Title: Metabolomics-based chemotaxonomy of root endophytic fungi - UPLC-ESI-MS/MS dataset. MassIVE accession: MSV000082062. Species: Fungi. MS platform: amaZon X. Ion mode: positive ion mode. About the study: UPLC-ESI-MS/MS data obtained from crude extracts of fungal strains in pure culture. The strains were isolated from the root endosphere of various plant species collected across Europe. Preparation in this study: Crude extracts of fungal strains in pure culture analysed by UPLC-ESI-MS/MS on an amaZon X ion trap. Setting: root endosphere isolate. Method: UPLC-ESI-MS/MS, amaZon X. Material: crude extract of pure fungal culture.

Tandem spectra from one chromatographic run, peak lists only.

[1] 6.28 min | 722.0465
Peak m/z;I
251.082;10
377.008;8
395.051;17
413.121;13
640.122;100
641.111;58
642.133;19
703.390;27
704.472;21
720.424;8

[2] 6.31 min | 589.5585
Peak m/z;I
209.003;37
322.014;100
322.768;16
323.038;14
381.041;31
392.348;9
393.009;83
394.048;10
476.058;11
569.313;7

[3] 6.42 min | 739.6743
Peak m/z;I
253.069;17
271.070;23
413.158;19
431.119;17
575.287;11
579.197;24
593.245;26
663.307;16
721.343;100
722.384;26

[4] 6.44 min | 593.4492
Peak m/z;I
253.073;15
271.103;14
392.988;13
413.172;18
433.039;53
506.129;23
517.176;16
573.229;22
575.255;100
576.285;26

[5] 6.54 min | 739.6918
Peak m/z;I
253.038;46
271.185;36
413.031;51
431.074;55
593.294;63
663.281;32
719.443;42
720.283;43
721.358;100
722.506;35

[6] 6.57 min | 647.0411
Peak m/z;I
351.975;32
377.937;28
394.970;50
557.182;26
601.317;25
603.277;100
604.311;24
619.347;24
629.298;66
630.278;41

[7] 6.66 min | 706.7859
Peak m/z;I
380.177;5
398.147;38
399.173;8
560.294;100
561.307;39
562.273;7

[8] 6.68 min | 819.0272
Peak m/z;I
398.180;12
411.999;7
558.273;4
672.482;10
673.411;5
704.411;100
705.388;37
706.385;17
707.406;6
774.483;6

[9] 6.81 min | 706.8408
Peak m/z;I
380.143;7
398.134;37
399.191;10
560.295;100
561.267;36
562.312;8

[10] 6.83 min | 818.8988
Peak m/z;I
398.188;6
411.994;17
412.997;5
672.380;5
704.461;100
705.399;46
706.428;21
707.451;5
774.466;4
816.498;5

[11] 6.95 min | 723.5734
Peak m/z;I
361.088;13
379.137;46
380.149;19
397.112;76
398.150;24
415.117;100
416.101;25
577.241;47
578.230;17
705.345;21

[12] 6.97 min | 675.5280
Peak m/z;I
528.210;9
540.089;10
556.090;33
585.279;25
613.250;10
629.363;10
631.307;100
632.302;33
657.316;73
658.330;27

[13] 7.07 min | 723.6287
Peak m/z;I
397.140;46
414.157;31
415.080;100
558.183;32
632.773;33
677.178;53
703.065;31
703.402;77
704.389;68
706.237;51

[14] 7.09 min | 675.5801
Peak m/z;I
585.323;29
586.334;11
603.324;8
613.355;17
629.326;12
631.302;100
632.308;35
647.300;12
657.330;75
658.343;24

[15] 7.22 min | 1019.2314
Peak m/z;I
558.288;9
560.320;19
704.448;100
705.434;40
706.401;13
816.553;12
846.618;23
847.593;12
872.646;19
873.598;9

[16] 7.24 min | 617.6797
Peak m/z;I
208.951;14
322.003;100
392.995;21
413.835;10
420.990;94
421.290;16
421.892;16
555.015;15
599.050;21
600.054;15

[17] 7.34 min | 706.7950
Peak m/z;I
380.121;5
398.152;28
399.097;6
560.297;100
561.282;39
562.306;7

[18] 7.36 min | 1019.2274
Peak m/z;I
380.211;11
398.167;15
560.322;71
561.305;29
588.336;14
704.397;100
705.410;40
706.426;20
816.589;34
817.576;19

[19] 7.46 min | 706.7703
Peak m/z;I
389.148;7
398.165;21
399.193;6
560.311;100
561.307;33
562.324;5

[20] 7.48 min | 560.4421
Peak m/z;I
305.995;29
306.954;100
307.953;53
308.947;48
469.982;8
488.008;94
489.012;30
499.089;7
515.042;13
540.095;9

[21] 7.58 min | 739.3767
Peak m/z;I
251.054;14
281.101;11
377.118;33
395.083;34
413.144;16
429.084;12
431.090;12
703.343;100
704.345;20
721.362;34

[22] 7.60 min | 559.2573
Peak m/z;I
304.972;11
305.918;17
306.900;87
307.934;70
398.158;10
469.997;20
487.998;100
488.910;32
498.994;17
515.035;15

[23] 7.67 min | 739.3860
Peak m/z;I
377.046;31
395.062;27
413.120;50
429.086;100
557.276;23
591.352;42
592.366;22
703.315;59
719.312;27
721.267;30

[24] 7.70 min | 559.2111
Peak m/z;I
306.863;30
307.998;49
398.199;30
399.081;21
487.125;24
488.002;20
522.256;25
539.204;42
541.193;100
542.419;31

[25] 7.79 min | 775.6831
Peak m/z;I
310.991;5
354.963;8
384.013;30
384.971;6
385.983;100
386.999;17
412.018;60
413.023;16
700.345;4
755.385;5

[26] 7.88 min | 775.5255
Peak m/z;I
354.928;17
384.052;66
384.918;15
385.968;100
387.001;33
411.992;98
413.020;20
435.900;15
755.296;33
773.298;16

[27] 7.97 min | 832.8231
Peak m/z;I
772.274;24
773.281;29
784.301;11
785.310;8
800.389;9
801.351;4
802.308;100
803.267;54
814.278;26
815.276;12

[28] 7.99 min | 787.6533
Peak m/z;I
396.025;29
396.998;16
398.974;27
615.131;47
616.142;100
617.168;33
646.184;57
647.172;16
755.316;29
756.249;11

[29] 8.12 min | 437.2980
Peak m/z;I
242.900;10
258.822;6
302.971;100
303.964;18
375.022;9
378.068;8
379.039;5
392.116;5
406.915;7
419.175;7

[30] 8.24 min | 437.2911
Peak m/z;I
172.985;20
230.991;13
267.803;9
295.991;17
302.932;100
304.009;13
336.022;10
341.107;18
378.428;10
405.866;9

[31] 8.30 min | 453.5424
Peak m/z;I
187.025;93
188.074;24
196.965;11
212.032;40
213.044;17
226.014;29
227.143;23
297.072;12
355.050;100
356.074;30

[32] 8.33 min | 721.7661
Peak m/z;I
213.038;48
377.183;70
490.116;45
507.185;49
575.315;69
701.301;86
702.314;82
703.065;49
703.445;63
704.360;100

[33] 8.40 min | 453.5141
Peak m/z;I
175.033;21
187.022;75
187.992;11
212.024;32
212.979;15
226.019;12
227.065;13
297.050;12
355.069;100
356.095;18

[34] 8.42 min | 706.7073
Peak m/z;I
392.012;18
398.173;58
399.141;8
436.944;6
530.929;5
555.211;6
560.260;100
561.318;43
562.305;12
687.181;9

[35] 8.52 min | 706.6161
Peak m/z;I
380.079;7
398.150;22
399.129;8
560.311;100
561.292;33
562.275;5
660.294;5
687.154;8
687.384;7
689.605;6

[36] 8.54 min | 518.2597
Peak m/z;I
183.965;93
309.710;4
470.967;5
499.281;4
500.148;100
501.185;24

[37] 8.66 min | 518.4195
Peak m/z;I
183.970;34
441.051;5
500.203;100
501.166;35

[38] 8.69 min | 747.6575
Peak m/z;I
419.024;49
455.036;52
468.971;97
470.190;51
539.026;52
660.232;100
726.977;43
727.481;88
730.159;47
731.185;49

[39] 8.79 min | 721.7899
Peak m/z;I
251.031;22
269.012;9
377.191;10
395.085;27
396.068;11
413.084;22
575.300;19
703.340;100
704.383;35
705.339;12

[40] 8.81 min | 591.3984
Peak m/z;I
336.998;50
375.180;22
443.062;22
479.022;19
503.147;21
555.061;18
556.195;28
571.201;31
573.305;100
574.277;25

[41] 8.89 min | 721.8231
Peak m/z;I
294.022;18
441.148;18
602.157;21
661.182;19
662.169;21
684.347;24
702.283;36
703.273;100
703.504;24
704.273;38

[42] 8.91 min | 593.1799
Peak m/z;I
202.897;100
240.991;21
274.973;41
362.085;20
467.954;20
469.078;21
557.163;21
573.357;22
575.191;20
576.150;27

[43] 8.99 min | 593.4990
Peak m/z;I
265.000;22
336.928;22
337.135;18
395.161;22
478.045;100
490.943;31
555.298;47
573.202;80
574.153;19
575.937;21

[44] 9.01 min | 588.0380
Peak m/z;I
283.050;100
304.997;11
390.100;13
391.139;12
407.100;39
427.803;17
530.146;14
568.236;15
570.156;12
571.302;78

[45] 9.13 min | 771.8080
Peak m/z;I
567.181;9
597.212;9
711.385;24
712.361;12
723.313;5
741.389;100
742.371;42
743.357;10
753.376;16
754.414;5

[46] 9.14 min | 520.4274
Peak m/z;I
183.974;100
185.000;6
337.109;4
502.191;82
503.239;20

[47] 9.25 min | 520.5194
Peak m/z;I
183.958;31
502.195;100
503.205;25

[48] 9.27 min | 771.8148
Peak m/z;I
537.156;5
565.184;5
567.176;14
597.224;11
711.439;25
712.396;13
741.373;100
742.378;54
743.381;12
753.351;7

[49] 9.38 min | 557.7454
Peak m/z;I
264.976;6
395.079;7
415.150;6
423.181;9
433.159;6
503.343;13
521.371;100
522.314;38
539.310;74
540.326;31

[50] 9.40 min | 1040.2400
Peak m/z;I
742.287;76
743.259;55
767.242;46
771.382;53
951.669;39
1003.313;50
1019.628;34
1020.337;77
1021.442;67
1022.529;100

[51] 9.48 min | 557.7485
Peak m/z;I
238.115;8
286.897;8
313.202;27
496.203;12
521.350;9
538.160;69
539.164;100
540.242;25
540.944;7
546.522;11

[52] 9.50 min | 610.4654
Peak m/z;I
288.016;25
313.928;32
332.897;33
496.210;100
497.098;38
548.272;24
578.998;32
590.221;43
592.384;72
593.297;24

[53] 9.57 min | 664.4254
Peak m/z;I
277.095;29
535.164;14
559.191;9
603.372;6
607.278;16
644.299;8
646.233;6
646.815;6
647.287;100
648.372;22

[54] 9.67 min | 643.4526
Peak m/z;I
280.908;8
290.918;10
328.014;12
329.956;27
330.969;16
347.005;25
347.977;66
348.945;100
349.906;11
402.927;18

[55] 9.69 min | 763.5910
Peak m/z;I
423.016;8
441.012;11
491.000;14
563.156;8
617.216;9
691.268;24
719.300;100
720.266;39
721.277;11
744.344;8

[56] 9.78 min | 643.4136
Peak m/z;I
348.007;56
354.778;25
365.901;24
387.403;26
388.339;23
505.015;100
544.053;27
624.527;27
625.485;41
626.237;64

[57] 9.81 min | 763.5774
Peak m/z;I
423.003;52
483.017;47
576.472;46
691.244;53
721.259;68
725.327;57
743.223;57
744.399;50
745.397;100
746.469;87

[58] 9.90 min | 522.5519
Peak m/z;I
183.998;24
504.223;100
505.235;24

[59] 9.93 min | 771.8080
Peak m/z;I
597.185;8
629.454;6
711.339;20
712.352;10
713.420;6
723.311;6
741.417;100
742.384;47
743.282;11
753.456;7

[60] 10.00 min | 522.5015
Peak m/z;I
183.981;50
409.938;11
411.939;9
487.959;4
502.157;26
503.199;13
504.157;100
505.234;26

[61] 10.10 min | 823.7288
Peak m/z;I
423.018;33
477.108;24
569.142;43
623.232;100
624.257;29
677.322;44
695.306;23
751.301;51
769.322;67
770.333;16

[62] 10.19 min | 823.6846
Peak m/z;I
423.010;60
477.096;31
569.104;69
623.217;93
624.109;28
677.405;43
751.340;50
752.304;39
769.336;100
801.280;51

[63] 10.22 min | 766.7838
Peak m/z;I
247.083;4
291.113;20
309.029;6
334.984;10
397.024;5
485.166;5
661.378;7
705.413;8
749.425;100
750.432;28

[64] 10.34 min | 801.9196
Peak m/z;I
428.003;12
429.974;11
637.159;30
638.170;30
741.356;35
742.359;18
770.324;86
771.321;100
772.281;39
773.299;15

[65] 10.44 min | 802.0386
Peak m/z;I
429.954;16
637.176;22
638.167;19
741.367;46
742.336;17
769.409;11
770.345;88
771.315;100
772.319;38
773.289;14

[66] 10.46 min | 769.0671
Peak m/z;I
396.025;100
709.359;10
710.370;4
739.401;26
740.349;13
749.422;6

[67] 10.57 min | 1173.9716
Peak m/z;I
636.188;5
637.113;12
638.166;10
752.285;4
768.347;13
770.322;29
798.374;19
799.387;8
800.298;100

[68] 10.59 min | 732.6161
Peak m/z;I
547.113;18
657.284;72
658.348;19
700.356;54
701.346;22
702.303;19
712.277;19
714.388;17
715.388;100
716.383;25

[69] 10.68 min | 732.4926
Peak m/z;I
626.256;28
656.280;37
657.337;100
658.277;32
685.383;19
700.308;69
701.295;32
702.325;32
703.291;67
712.268;33

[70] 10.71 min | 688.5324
Peak m/z;I
328.897;34
374.084;65
502.934;52
612.365;39
643.292;39
668.271;63
669.123;59
669.442;52
670.324;32
671.439;100

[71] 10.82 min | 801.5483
Peak m/z;I
426.954;30
637.140;66
638.135;67
639.163;15
752.398;15
769.368;15
770.328;100
771.333;58
772.318;16
782.365;17

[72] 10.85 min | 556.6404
Peak m/z;I
470.209;27
511.224;27
514.129;51
519.428;27
536.118;27
537.197;77
538.183;42
539.103;77
539.329;100
540.134;46

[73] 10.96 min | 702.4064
Peak m/z;I
396.964;5
503.128;48
504.080;7
664.560;14
665.654;12
666.639;5
682.639;100
683.615;37
684.604;7
685.428;18

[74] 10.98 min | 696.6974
Peak m/z;I
343.083;9
375.098;100
376.089;24
447.031;47
448.037;9
465.158;10
550.252;88
551.243;30
628.145;5
678.273;11

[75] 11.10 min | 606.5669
Peak m/z;I
447.088;32
500.058;30
528.116;89
529.055;79
559.990;31
560.362;55
563.267;38
586.178;28
587.307;100
589.251;76

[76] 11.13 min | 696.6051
Peak m/z;I
375.120;100
393.123;20
443.005;30
447.137;20
550.240;24
639.255;41
663.075;18
676.371;21
677.193;19
694.428;19

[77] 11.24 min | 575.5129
Peak m/z;I
455.163;100
456.171;21
457.180;4
495.169;17
496.157;6

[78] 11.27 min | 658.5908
Peak m/z;I
221.030;6
271.100;6
308.981;5
315.028;9
353.032;5
459.072;27
553.164;5
640.326;10
641.371;100
642.367;23

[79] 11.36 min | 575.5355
Peak m/z;I
217.867;13
301.085;13
328.161;24
352.998;10
413.056;11
455.142;100
456.133;15
495.190;37
556.429;22
558.362;11

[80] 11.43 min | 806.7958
Peak m/z;I
265.996;10
284.031;7
384.006;93
384.979;20
401.972;5
545.144;31
546.139;10
645.257;100
646.240;25
647.238;6

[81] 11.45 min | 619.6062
Peak m/z;I
388.982;5
499.234;100
500.221;36
501.112;6
539.205;13
540.283;5
543.275;5
599.224;15
600.330;16
601.211;6

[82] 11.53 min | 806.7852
Peak m/z;I
265.960;17
284.003;8
384.005;100
384.995;26
545.132;47
546.130;12
591.236;14
645.247;97
646.270;26
647.241;7

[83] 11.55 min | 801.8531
Peak m/z;I
426.968;33
427.941;17
624.180;21
637.143;99
638.139;78
752.318;23
770.306;35
771.356;23
784.383;100
785.309;52

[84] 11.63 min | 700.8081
Peak m/z;I
282.151;7
646.493;4
664.640;14
665.612;4
680.674;16
681.635;8
682.639;100
683.627;58

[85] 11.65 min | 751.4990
Peak m/z;I
324.978;14
570.455;14
631.341;42
667.256;100
668.246;71
669.197;84
670.212;47
674.238;14
733.362;15
734.554;17

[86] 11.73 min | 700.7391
Peak m/z;I
646.625;5
647.643;5
654.383;5
664.571;17
665.543;8
680.543;15
682.645;100
683.638;44

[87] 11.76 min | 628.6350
Peak m/z;I
371.007;10
415.039;100
470.179;11
543.957;27
545.021;36
547.017;11
608.544;13
609.261;19
611.124;18
611.320;15

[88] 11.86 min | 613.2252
Peak m/z;I
397.021;24
463.068;14
464.062;23
465.077;28
531.118;100
532.128;97
533.133;14
553.210;15
596.357;19
597.227;17

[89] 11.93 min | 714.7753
Peak m/z;I
309.936;6
366.035;6
622.413;5
623.388;5
640.402;83
641.407;24
694.450;12
695.450;7
696.404;100
697.343;36

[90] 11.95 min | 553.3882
Peak m/z;I
184.053;58
283.065;84
313.136;89
418.958;83
507.186;100
515.147;55
520.882;50
524.130;64
534.097;60
537.214;81

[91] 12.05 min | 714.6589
Peak m/z;I
435.118;6
622.205;6
640.401;92
641.340;16
666.409;9
694.456;12
695.145;6
695.609;8
696.392;100
697.381;30

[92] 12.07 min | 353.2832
Peak m/z;I
149.084;100
168.886;6
210.990;48
317.272;67

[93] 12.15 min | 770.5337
Peak m/z;I
588.398;27
723.295;25
724.347;19
732.313;22
733.259;25
741.369;49
750.466;100
751.406;37
752.480;19
753.382;23

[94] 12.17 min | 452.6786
Peak m/z;I
172.098;5
297.303;5
310.304;9
312.212;100
313.219;24
378.997;7
430.837;6
434.072;14
435.127;70
436.291;16

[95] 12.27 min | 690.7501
Peak m/z;I
231.984;13
350.003;81
350.984;12
364.029;39
365.093;10
463.108;27
477.083;12
577.245;100
578.226;24
671.374;7

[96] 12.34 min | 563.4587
Peak m/z;I
181.016;47
194.933;53
224.814;23
272.120;21
273.068;29
315.065;100
316.096;25
331.095;60
445.073;32
459.106;27

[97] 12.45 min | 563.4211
Peak m/z;I
180.935;54
210.893;36
271.970;38
297.304;32
315.137;76
331.071;94
417.048;100
517.146;73
517.606;55
546.394;38

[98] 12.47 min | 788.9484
Peak m/z;I
429.927;43
752.385;26
755.473;42
756.402;100
757.413;63
758.479;47
769.449;25
782.484;31
785.478;26
786.452;32

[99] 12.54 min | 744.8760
Peak m/z;I
300.825;48
311.228;45
559.182;50
601.549;100
602.459;66
650.266;78
724.335;46
725.353;65
727.306;72
739.418;71

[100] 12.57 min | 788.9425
Peak m/z;I
430.001;30
475.264;28
479.030;29
507.160;44
508.068;47
598.128;30
756.457;65
768.336;33
769.432;100
781.022;29
